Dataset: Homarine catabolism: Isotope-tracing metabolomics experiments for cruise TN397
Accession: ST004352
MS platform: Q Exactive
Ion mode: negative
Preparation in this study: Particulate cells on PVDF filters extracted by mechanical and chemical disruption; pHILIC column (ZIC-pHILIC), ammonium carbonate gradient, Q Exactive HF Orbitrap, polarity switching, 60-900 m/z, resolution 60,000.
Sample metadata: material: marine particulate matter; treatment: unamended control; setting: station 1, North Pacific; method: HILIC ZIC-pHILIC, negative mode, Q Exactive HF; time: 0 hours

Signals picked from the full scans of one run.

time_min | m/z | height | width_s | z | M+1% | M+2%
1.70 | 203.0934 | 8.9e4 | 17 | - | - | -
1.70 | 139.0504 | 8.1e4 | 9 | - | - | -
1.70 | 149.0825 | 8.0e4 | 25 | - | - | -
1.70 | 93.0277 | 7.8e4 | 44 | - | - | -
1.70 | 137.0540 | 7.3e4 | 8 | - | - | -
1.70 | 95.9751 | 5.3e4 | 10 | - | - | -
1.72 | 145.0862 | 1.6e5 | 7 | - | - | -
1.72 | 209.0819 | 9.9e4 | 7 | - | - | -
1.72 | 196.1703 | 5.5e4 | 6 | - | - | -
1.72 | 126.0300 | 4.6e4 | 13 | - | - | -
1.73 | 112.9846 | 3.5e5 | 5 | - | - | -
1.73 | 210.0593 | 1.4e5 | 33 | - | - | -
1.73 | 170.9963 | 5.5e4 | 6 | - | - | -
1.75 | 300.1822 | 2.9e5 | 7 | - | - | -
1.75 | 249.9703 | 2.2e5 | 24 | - | - | -
1.75 | 225.0769 | 1.1e5 | 9 | - | - | -
1.75 | 153.0914 | 8.2e4 | 17 | - | - | -
1.75 | 119.0494 | 6.9e4 | 8 | - | - | -
1.75 | 228.0698 | 5.8e4 | 16 | - | - | -
1.75 | 116.0344 | 5.3e4 | 6 | - | - | -
1.75 | 147.0839 | 5.2e4 | 6 | - | - | -
1.75 | 97.9632 | 4.9e4 | 12 | - | - | -
1.77 | 179.0345 | 1.2e5 | 5 | - | - | -
1.77 | 211.0736 | 6.0e4 | 6 | - | - | -
1.78 | 336.3278 | 6.9e4 | 36 | - | - | -
1.78 | 196.0105 | 5.5e4 | 5 | - | - | -
1.81 | 224.9848 | 1.6e5 | 6 | - | - | -
1.81 | 154.0866 | 1.2e5 | 42 | - | - | -
1.81 | 61.0044 | 1.1e5 | 20 | - | - | -
1.81 | 199.0976 | 8.8e4 | 14 | - | - | -
1.81 | 187.1336 | 6.5e4 | 12 | - | - | -
1.81 | 223.0974 | 4.9e4 | 14 | - | - | -
1.81 | 129.0296 | 4.4e4 | 9 | - | - | -
1.83 | 199.0068 | 1.3e5 | 6 | - | - | -
1.83 | 160.0836 | 1.0e5 | 9 | - | - | -
1.84 | 137.0235 | 2.1e5 | 6 | - | - | -
1.84 | 111.0441 | 6.6e4 | 5 | - | - | -
1.84 | 100.0030 | 6.2e4 | 22 | - | - | -
1.86 | 149.0600 | 5.2e5 | 6 | - | - | -
1.86 | 129.0548 | 1.9e5 | 13 | - | - | -
1.87 | 61.0175 | 4.4e5 | 4 | - | - | -
1.87 | 180.0332 | 1.8e5 | 5 | - | - | -
1.87 | 287.1293 | 1.2e5 | 7 | - | - | -
1.87 | 213.0893 | 1.0e5 | 5 | - | - | -
1.87 | 183.1022 | 1.0e5 | 13 | - | - | -
1.87 | 211.0973 | 9.4e4 | 17 | - | - | -
1.87 | 101.0345 | 8.5e4 | 10 | - | - | -
1.87 | 165.0915 | 7.0e4 | 6 | - | - | -
1.87 | 131.0435 | 5.6e4 | 19 | - | - | -
1.87 | 187.0975 | 5.2e4 | 10 | - | - | -
1.87 | 99.0553 | 4.6e4 | 9 | - | - | -
1.89 | 305.1245 | 1.4e5 | 7 | - | - | -
1.89 | 215.0927 | 9.0e4 | 14 | - | - | -
1.89 | 199.1700 | 5.5e4 | 20 | - | - | -
1.89 | 206.0465 | 4.5e4 | 10 | - | - | -
1.90 | 93.0335 | 4.1e5 | 32 | - | - | -
1.90 | 71.0127 | 1.0e5 | 44 | - | - | -
1.92 | 171.0115 | 3.8e5 | 6 | - | - | -
1.92 | 138.0188 | 2.1e5 | 7 | - | - | -
1.92 | 95.9750 | 6.2e4 | 7 | - | - | -
1.94 | 239.1401 | 7.7e4 | 45 | - | - | -
1.95 | 213.0436 | 1.0e5 | 5 | - | - | -
1.95 | 199.6066 | 7.7e4 | 15 | - | - | -
1.95 | 83.0433 | 5.7e4 | 16 | - | - | -
1.98 | 131.0704 | 3.9e5 | 6 | - | - | -
1.98 | 110.0237 | 7.4e4 | 15 | - | - | -
1.98 | 189.0889 | 4.4e4 | 8 | - | - | -
2.01 | 61.0175 | 4.3e5 | 7 | - | - | -
2.01 | 431.2442 | 1.9e5 | 14 | - | - | -
2.01 | 61.9695 | 7.2e4 | 5 | - | - | -
2.01 | 112.0142 | 5.2e4 | 20 | - | - | -
2.01 | 113.0598 | 4.3e4 | 13 | - | - | -
2.03 | 179.0568 | 7.7e4 | 5 | - | - | -
2.03 | 91.0389 | 7.3e4 | 24 | - | - | -
2.03 | 66.0166 | 5.6e4 | 7 | - | - | -
2.03 | 178.0616 | 5.6e4 | 14 | - | - | -
2.03 | 134.0545 | 4.6e4 | 6 | - | - | -
2.04 | 245.1032 | 1.4e5 | 8 | - | - | -
2.04 | 291.1090 | 1.1e5 | 10 | - | - | -
2.04 | 173.1178 | 9.3e4 | 7 | - | - | -
2.04 | 112.0505 | 7.9e4 | 17 | - | - | -
2.06 | 157.0863 | 1.1e5 | 27 | - | - | -
2.06 | 134.0589 | 8.4e4 | 20 | - | - | -
2.06 | 432.2477 | 6.1e4 | 14 | - | - | -
2.07 | 215.1180 | 4.2e5 | 14 | 2 | 27 | -
2.07 | 199.1047 | 2.3e5 | 14 | - | - | -
2.07 | 61.0271 | 1.1e5 | 28 | - | - | -
2.07 | 213.0735 | 9.2e4 | 7 | - | - | -
2.07 | 68.0242 | 6.6e4 | 23 | - | - | -
2.07 | 399.2155 | 5.4e4 | 13 | - | - | -
2.07 | 177.0412 | 4.8e4 | 7 | - | - | -
2.09 | 398.2102 | 1.2e5 | 15 | - | - | -
2.10 | 140.0707 | 5.3e4 | 7 | - | - | -
2.10 | 101.0346 | 4.4e4 | 5 | - | - | -
2.12 | 115.0390 | 1.5e5 | 9 | - | - | -
2.12 | 80.0242 | 6.4e4 | 21 | - | - | -
2.12 | 99.0553 | 5.7e4 | 7 | - | - | -
2.12 | 124.0588 | 4.6e4 | 9 | - | - | -
2.13 | 111.0553 | 5.3e5 | 46 | - | - | -
2.13 | 66.0085 | 4.7e5 | 15 | - | - | -
2.13 | 122.0350 | 4.7e5 | 14 | - | - | -
2.13 | 76.9869 | 4.7e5 | 7 | - | - | -
2.13 | 65.9974 | 3.2e5 | 21 | - | - | -
2.13 | 162.0666 | 3.1e5 | 23 | - | - | -
2.13 | 138.0664 | 3.0e5 | 22 | - | - | -
2.13 | 116.0244 | 2.9e5 | 23 | - | - | -
2.13 | 108.0193 | 2.6e5 | 16 | - | - | -
2.13 | 177.0776 | 2.5e5 | 28 | - | - | -
2.13 | 84.0192 | 1.7e5 | 23 | - | - | -
2.13 | 123.0666 | 1.7e5 | 21 | - | - | -
2.13 | 190.0730 | 1.5e5 | 13 | - | - | -
2.13 | 193.1078 | 1.4e5 | 6 | - | - | -
2.13 | 138.0300 | 1.1e5 | 13 | - | - | -
2.13 | 84.0444 | 1.0e5 | 51 | - | - | -
2.13 | 112.0394 | 7.8e4 | 34 | - | - | -
2.13 | 149.0825 | 7.7e4 | 14 | - | - | -
2.13 | 125.0711 | 7.6e4 | 21 | - | - | -
2.13 | 187.0733 | 7.5e4 | 35 | - | - | -
2.13 | 123.0190 | 7.5e4 | 28 | - | - | -
2.13 | 150.0300 | 6.6e4 | 10 | - | - | -
2.13 | 116.0343 | 6.0e4 | 11 | - | - | -
2.13 | 164.0652 | 5.7e4 | 14 | - | - | -
2.13 | 154.0615 | 5.4e4 | 5 | - | - | -
2.13 | 115.0058 | 4.8e4 | 6 | - | - | -
2.13 | 179.0344 | 4.4e4 | 4 | - | - | -
2.15 | 96.0556 | 4.6e5 | 28 | - | - | -
2.15 | 186.0780 | 4.2e5 | 22 | - | - | -
2.15 | 146.0715 | 3.7e5 | 21 | - | - | -
2.15 | 108.0556 | 3.6e5 | 28 | - | - | -
2.15 | 144.0559 | 3.2e5 | 21 | - | - | -
2.15 | 173.0826 | 2.6e5 | 44 | - | - | -
2.15 | 189.0777 | 2.5e5 | 21 | - | - | -
2.15 | 198.0782 | 2.4e5 | 12 | - | - | -
2.15 | 162.0778 | 2.4e5 | 18 | - | - | -
2.15 | 173.0462 | 2.1e5 | 5 | - | - | -
2.15 | 174.0780 | 1.9e5 | 15 | - | - | -
2.15 | 200.0939 | 1.8e5 | 17 | - | - | -
2.15 | 213.0890 | 1.4e5 | 14 | - | - | -
2.15 | 94.0400 | 1.3e5 | 12 | - | - | -
2.15 | 191.0934 | 1.3e5 | 15 | - | - | -
2.15 | 216.0890 | 1.1e5 | 16 | - | - | -
2.15 | 115.0291 | 1.1e5 | 12 | - | - | -
2.15 | 117.0197 | 1.1e5 | 32 | - | - | -
2.15 | 142.0402 | 1.1e5 | 17 | - | - | -
2.15 | 183.0669 | 1.0e5 | 14 | - | - | -
2.15 | 196.0625 | 1.0e5 | 25 | - | - | -
2.15 | 169.0510 | 1.0e5 | 17 | - | - | -
2.15 | 147.0304 | 1.0e5 | 12 | - | - | -
2.15 | 119.0353 | 9.9e4 | 14 | - | - | -
2.15 | 230.1048 | 8.1e4 | 12 | - | - | -
2.15 | 166.0616 | 8.0e4 | 17 | - | - | -
2.15 | 218.1048 | 8.0e4 | 15 | - | - | -
2.15 | 228.0889 | 7.9e4 | 27 | - | - | -
2.15 | 115.0503 | 7.3e4 | 28 | - | - | -
2.15 | 96.0444 | 7.1e4 | 13 | - | - | -
2.15 | 172.0702 | 6.3e4 | 9 | - | - | -
2.15 | 211.0735 | 6.1e4 | 25 | - | - | -
2.15 | 170.0467 | 6.0e4 | 11 | - | - | -
2.15 | 96.0193 | 5.9e4 | 14 | - | - | -
2.15 | 103.0291 | 5.2e4 | 13 | - | - | -
2.15 | 115.0031 | 5.2e4 | 16 | - | - | -
2.15 | 105.0546 | 4.6e4 | 9 | - | - | -
2.16 | 162.9023 | 9.1e4 | 8 | - | - | -
2.18 | 61.0019 | 3.2e5 | 8 | - | - | -
2.18 | 164.0459 | 8.5e4 | 25 | - | - | -
2.18 | 227.1049 | 6.3e4 | 11 | - | - | -
2.18 | 115.0139 | 4.3e4 | 8 | - | - | -
2.19 | 114.9353 | 8.9e4 | 24 | - | - | -
2.19 | 171.1384 | 7.6e4 | 55 | - | - | -
2.19 | 261.1347 | 5.6e4 | 5 | - | - | -
2.21 | 237.1244 | 3.8e5 | 126 | - | - | -
2.21 | 169.0864 | 5.8e4 | 6 | - | - | -
2.21 | 221.1546 | 5.0e4 | 21 | - | - | -
2.22 | 93.0002 | 4.2e5 | 5 | - | - | -
2.22 | 92.0206 | 3.2e5 | 5 | - | - | -
2.22 | 93.0178 | 2.4e5 | 5 | - | - | -
2.22 | 187.0613 | 2.1e5 | 8 | - | - | -
2.22 | 199.0613 | 1.3e5 | 12 | - | - | -
2.22 | 131.0705 | 6.3e4 | 8 | - | - | -
2.22 | 129.0296 | 4.6e4 | 14 | - | - | -
2.24 | 74.9896 | 3.9e5 | 5 | - | - | -
2.24 | 156.9958 | 1.7e5 | 5 | - | - | -
2.24 | 199.0736 | 8.1e4 | 11 | - | - | -
2.24 | 113.0234 | 7.8e4 | 12 | - | - | -
2.24 | 144.9746 | 6.6e4 | 43 | - | - | -
2.24 | 131.0604 | 4.7e4 | 6 | - | - | -
2.24 | 100.0029 | 4.5e4 | 4 | - | - | -
2.25 | 90.0087 | 5.1e5 | 22 | - | - | -
2.25 | 150.0665 | 4.5e5 | 22 | - | - | -
2.25 | 134.0715 | 2.6e5 | 23 | - | - | -
2.25 | 133.0398 | 1.6e5 | 14 | - | - | -
2.25 | 160.0509 | 1.4e5 | 14 | - | - | -
2.25 | 133.0591 | 1.3e5 | 17 | - | - | -
2.25 | 188.0936 | 1.1e5 | 21 | - | - | -
2.25 | 188.0573 | 9.6e4 | 24 | - | - | -
2.25 | 146.0545 | 9.0e4 | 5 | - | - | -
2.25 | 94.0035 | 8.9e4 | 24 | - | - | -
2.25 | 283.1191 | 7.5e4 | 8 | - | - | -
2.25 | 176.0824 | 6.6e4 | 14 | - | - | -
2.25 | 176.0573 | 6.4e4 | 17 | - | - | -
2.25 | 151.0506 | 5.9e4 | 12 | - | - | -
2.25 | 145.0862 | 5.0e4 | 14 | - | - | -
2.25 | 106.0970 | 4.4e4 | 9 | - | - | -
2.27 | 89.0134 | 2.6e5 | 23 | - | - | -
2.27 | 225.0892 | 1.1e5 | 21 | - | - | -
2.27 | 143.0705 | 1.1e5 | 10 | - | - | -
2.27 | 146.0464 | 9.5e4 | 11 | - | - | -
2.27 | 111.0077 | 8.0e4 | 5 | - | - | -
2.27 | 80.0243 | 6.4e4 | 5 | - | - | -
2.27 | 96.0444 | 5.1e4 | 9 | - | - | -
2.28 | 117.0547 | 3.2e5 | 4 | - | - | -
2.28 | 417.2289 | 1.5e5 | 6 | - | - | -
2.28 | 201.0772 | 1.4e5 | 12 | - | - | -
2.28 | 112.0142 | 5.3e4 | 6 | - | - | -
2.30 | 357.0621 | 4.6e5 | 4 | - | - | -
2.30 | 207.1025 | 4.5e5 | 4 | 2 | 29 | -
2.30 | 186.1131 | 3.5e5 | 4 | - | - | -
2.30 | 129.0548 | 3.0e5 | 5 | - | - | -
2.30 | 99.0077 | 1.8e5 | 5 | - | - | -
2.30 | 182.0943 | 1.4e5 | 4 | - | - | -
2.30 | 99.0441 | 1.2e5 | 5 | - | - | -
2.30 | 215.1000 | 1.2e5 | 7 | - | - | -
2.30 | 182.0125 | 1.1e5 | 4 | - | - | -
2.30 | 152.9855 | 1.0e5 | 13 | - | - | -
2.30 | 139.0505 | 8.2e4 | 32 | - | - | -
2.30 | 174.0967 | 8.1e4 | 7 | - | - | -
2.30 | 365.1977 | 7.8e4 | 4 | - | - | -
2.30 | 216.1078 | 6.5e4 | 5 | - | - | -
2.30 | 226.9185 | 4.7e4 | 6 | - | - | -
2.30 | 187.0978 | 4.6e4 | 5 | - | - | -
2.31 | 196.9230 | 1.1e5 | 7 | - | - | -
2.31 | 101.0233 | 8.2e4 | 116 | - | - | -
2.33 | 85.0284 | 4.8e5 | 12 | - | - | -
2.33 | 97.9584 | 2.4e5 | 15 | - | - | -
2.33 | 90.9703 | 6.2e4 | 22 | - | - | -
2.33 | 97.9632 | 4.6e4 | 10 | - | - | -
2.34 | 308.0483 | 1.2e5 | 23 | - | - | -
2.36 | 97.0087 | 9.3e4 | 7 | - | - | -
2.36 | 96.9414 | 6.0e4 | 13 | - | - | -
2.36 | 174.9369 | 5.5e4 | 10 | - | - | -
2.37 | 68.0243 | 5.8e4 | 7 | - | - | -
2.37 | 191.0564 | 4.9e4 | 6 | - | - | -
2.37 | 199.1702 | 4.8e4 | 11 | - | - | -
2.37 | 114.9352 | 4.8e4 | 16 | - | - | -
2.39 | 61.0431 | 5.4e4 | 8 | - | - | -
2.40 | 157.0113 | 6.6e4 | 18 | - | - | -
2.45 | 61.0272 | 1.0e5 | 5 | - | - | -
2.45 | 100.0029 | 5.3e4 | 29 | - | - | -
2.48 | 136.9391 | 5.4e4 | 12 | - | - | -
2.48 | 61.0102 | 4.7e4 | 9 | - | - | -
2.51 | 154.9978 | 6.0e4 | 9 | - | - | -
2.54 | 93.0277 | 5.4e4 | 12 | - | - | -
2.54 | 132.0387 | 5.1e4 | 6 | - | - | -
2.54 | 99.0441 | 4.5e4 | 8 | - | - | -
2.56 | 137.0712 | 5.8e4 | 15 | - | - | -
2.56 | 61.0431 | 5.8e4 | 17 | - | - | -
2.56 | 119.0354 | 5.7e4 | 6 | - | - | -
2.56 | 200.0574 | 4.4e4 | 20 | - | - | -
2.59 | 94.0399 | 9.9e4 | 13 | - | - | -
2.59 | 473.2826 | 4.8e4 | 12 | - | - | -
2.59 | 193.0729 | 4.5e4 | 6 | - | - | -
2.60 | 203.0934 | 4.8e4 | 4 | - | - | -
2.63 | 91.0390 | 4.5e4 | 22 | - | - | -
2.65 | 96.0444 | 5.4e4 | 18 | - | - | -
2.65 | 116.9334 | 5.2e4 | 15 | - | - | -
2.65 | 199.1701 | 5.1e4 | 9 | - | - | -
2.65 | 117.0547 | 5.1e4 | 16 | - | - | -
2.65 | 116.0343 | 4.9e4 | 9 | - | - | -
2.65 | 93.0195 | 4.6e4 | 24 | - | - | -
2.65 | 176.0936 | 4.4e4 | 16 | - | - | -
2.65 | 226.9134 | 4.3e4 | 8 | - | - | -
2.66 | 68.0243 | 8.8e4 | 5 | - | - | -
2.69 | 114.9352 | 1.2e5 | 8 | - | - | -
2.69 | 211.0736 | 6.6e4 | 19 | - | - | -
2.69 | 112.0142 | 5.4e4 | 39 | - | - | -
2.72 | 76.9869 | 4.8e5 | 4 | - | - | -
2.74 | 265.1297 | 8.8e4 | 13 | - | - | -
2.74 | 176.0823 | 6.4e4 | 18 | - | - | -
2.76 | 122.0350 | 4.5e5 | 20 | - | - | -
2.76 | 61.0012 | 4.0e5 | 7 | - | - | -
2.76 | 144.0559 | 2.5e5 | 13 | - | - | -
2.76 | 123.0666 | 1.5e5 | 19 | - | - | -
2.76 | 160.0622 | 1.1e5 | 34 | - | - | -
2.76 | 213.0893 | 9.8e4 | 18 | - | - | -
2.76 | 117.0198 | 9.4e4 | 8 | - | - | -
2.76 | 228.0889 | 7.4e4 | 7 | - | - | -
2.76 | 119.0353 | 5.6e4 | 10 | - | - | -
2.76 | 224.0942 | 5.5e4 | 4 | - | - | -
2.76 | 112.0506 | 5.3e4 | 16 | - | - | -
2.76 | 211.9123 | 5.3e4 | 9 | - | - | -
2.76 | 243.0998 | 4.7e4 | 15 | - | - | -
2.77 | 61.0174 | 5.1e5 | 10 | - | - | -
2.77 | 98.9548 | 4.7e5 | 42 | - | - | -
2.77 | 248.7666 | 8.3e4 | 9 | - | - | -
2.77 | 187.0981 | 5.0e4 | 10 | - | - | -
2.79 | 157.0114 | 5.4e4 | 8 | - | - | -
2.80 | 61.0270 | 1.0e5 | 17 | - | - | -
2.80 | 61.0039 | 8.4e4 | 15 | - | - | -
2.80 | 214.0786 | 4.3e4 | 7 | - | - | -
2.82 | 128.0344 | 7.7e4 | 43 | - | - | -
2.82 | 95.9750 | 5.9e4 | 49 | - | - | -
2.82 | 115.0058 | 5.1e4 | 22 | - | - | -
2.82 | 134.0463 | 5.1e4 | 10 | - | - | -
2.83 | 147.0304 | 5.6e4 | 32 | - | - | -
2.83 | 109.9410 | 4.7e4 | 24 | - | - | -
2.89 | 61.0049 | 7.8e4 | 12 | - | - | -
2.89 | 150.0301 | 7.0e4 | 36 | - | - | -
2.89 | 196.9102 | 6.1e4 | 10 | - | - | -
2.89 | 199.1701 | 5.7e4 | 30 | - | - | -
2.89 | 80.0242 | 5.6e4 | 9 | - | - | -
2.89 | 117.0190 | 5.2e4 | 5 | - | - | -
2.92 | 223.0737 | 6.1e4 | 11 | - | - | -
2.92 | 179.0569 | 4.8e4 | 42 | - | - | -
2.94 | 68.0243 | 6.9e4 | 11 | - | - | -
2.94 | 157.0114 | 5.8e4 | 9 | - | - | -
2.94 | 201.0890 | 4.8e4 | 10 | - | - | -
2.94 | 116.0343 | 4.7e4 | 20 | - | - | -
2.94 | 159.0304 | 4.5e4 | 22 | - | - | -
2.94 | 99.0553 | 4.5e4 | 40 | - | - | -
2.96 | 133.9909 | 8.4e4 | 19 | - | - | -
2.96 | 214.0813 | 8.3e4 | 19 | - | - | -
2.96 | 115.0058 | 5.0e4 | 12 | - | - | -
2.97 | 473.2840 | 4.8e4 | 10 | - | - | -
2.97 | 237.0892 | 4.7e4 | 7 | - | - | -
2.99 | 117.0190 | 8.1e4 | 15 | - | - | -
3.00 | 98.9657 | 3.1e5 | 11 | - | - | -
3.00 | 76.9689 | 2.6e5 | 58 | - | - | -
3.00 | 336.3278 | 7.8e4 | 105 | - | - | -
3.00 | 61.0368 | 7.7e4 | 13 | - | - | -
3.02 | 117.0911 | 6.5e4 | 70 | - | - | -
3.05 | 206.0465 | 5.6e4 | 39 | - | - | -
3.05 | 226.9088 | 4.9e4 | 21 | - | - | -
3.05 | 96.9838 | 4.6e4 | 8 | - | - | -
3.05 | 91.0390 | 4.3e4 | 16 | - | - | -
3.06 | 189.0890 | 5.5e4 | 18 | - | - | -
3.08 | 134.0544 | 5.0e4 | 24 | - | - | -
3.11 | 115.0139 | 5.9e4 | 18 | - | - | -
3.11 | 221.1547 | 5.2e4 | 7 | - | - | -
3.13 | 125.0347 | 2.6e5 | 17 | - | - | -
3.13 | 61.0020 | 1.5e5 | 6 | - | - | -
3.14 | 191.0565 | 7.7e4 | 8 | - | - | -
3.14 | 147.0555 | 5.4e4 | 7 | - | - | -
3.14 | 135.0384 | 4.7e4 | 9 | - | - | -
3.16 | 98.9657 | 3.2e5 | 8 | - | - | -
3.16 | 213.0893 | 1.4e5 | 20 | - | - | -
3.16 | 208.1101 | 7.4e4 | 20 | - | - | -
3.16 | 134.0463 | 5.0e4 | 6 | - | - | -
3.17 | 114.9352 | 8.5e4 | 13 | - | - | -
3.17 | 115.0026 | 6.3e4 | 19 | - | - | -
3.17 | 201.0890 | 6.3e4 | 30 | - | - | -
3.17 | 61.0431 | 6.0e4 | 17 | - | - | -
3.17 | 116.9334 | 4.9e4 | 20 | - | - | -
3.19 | 117.0197 | 1.0e5 | 12 | - | - | -
3.19 | 80.0242 | 9.3e4 | 15 | - | - | -
3.19 | 136.9905 | 8.6e4 | 19 | - | - | -
3.19 | 68.0243 | 8.1e4 | 13 | - | - | -
3.19 | 112.0506 | 7.6e4 | 41 | - | - | -
3.19 | 96.0192 | 6.8e4 | 9 | - | - | -
3.19 | 178.0616 | 6.5e4 | 33 | - | - | -
3.19 | 100.0029 | 6.3e4 | 22 | - | - | -
3.19 | 178.0728 | 5.9e4 | 8 | - | - | -
3.19 | 66.0166 | 5.5e4 | 6 | - | - | -
3.19 | 172.0702 | 5.0e4 | 18 | - | - | -
3.20 | 61.0269 | 9.9e4 | 25 | - | - | -
3.22 | 205.1595 | 1.7e5 | 281 | - | - | -
3.23 | 146.0715 | 2.7e5 | 37 | - | - | -
3.23 | 169.0513 | 8.7e4 | 44 | - | - | -
3.23 | 139.9372 | 5.6e4 | 5 | - | - | -
3.23 | 131.0435 | 5.4e4 | 16 | - | - | -
3.23 | 123.0302 | 4.5e4 | 12 | - | - | -
3.25 | 218.1047 | 6.4e4 | 37 | - | - | -
3.25 | 473.2835 | 5.2e4 | 6 | - | - | -
3.25 | 154.0614 | 4.5e4 | 12 | - | - | -
3.26 | 82.9599 | 6.8e4 | 53 | - | - | -
3.26 | 99.0553 | 6.2e4 | 7 | - | - | -
3.28 | 108.0446 | 5.4e4 | 63 | - | - | -
3.28 | 187.0982 | 4.3e4 | 16 | - | - | -
3.29 | 98.9657 | 3.0e5 | 22 | - | - | -
3.29 | 93.0447 | 1.1e5 | 30 | - | - | -
3.29 | 226.9032 | 4.8e4 | 8 | - | - | -
3.31 | 211.0735 | 8.4e4 | 39 | - | - | -
3.31 | 164.0459 | 7.5e4 | 53 | - | - | -
3.31 | 230.1048 | 6.7e4 | 19 | - | - | -
3.31 | 249.1784 | 5.8e4 | 6 | - | - | -
3.31 | 211.9123 | 5.5e4 | 4 | - | - | -
3.32 | 248.7665 | 7.6e4 | 12 | - | - | -
3.32 | 158.9338 | 5.5e4 | 11 | - | - | -
3.34 | 115.0058 | 4.5e4 | 22 | - | - | -
3.36 | 137.0347 | 1.9e5 | 24 | - | - | -
3.37 | 117.0193 | 7.7e4 | 10 | - | - | -
3.37 | 137.0711 | 7.6e4 | 17 | - | - | -
3.37 | 116.0343 | 5.5e4 | 48 | - | - | -
3.37 | 103.0291 | 4.3e4 | 10 | - | - | -
3.39 | 87.0440 | 3.9e5 | 37 | - | - | -
3.39 | 192.9130 | 6.8e4 | 8 | - | - | -
3.40 | 76.9869 | 4.6e5 | 5 | - | - | -
3.42 | 91.0389 | 5.9e4 | 13 | - | - | -
3.43 | 176.0824 | 7.8e4 | 54 | - | - | -
3.43 | 151.0505 | 6.4e4 | 49 | - | - | -
3.43 | 206.0465 | 4.9e4 | 14 | - | - | -
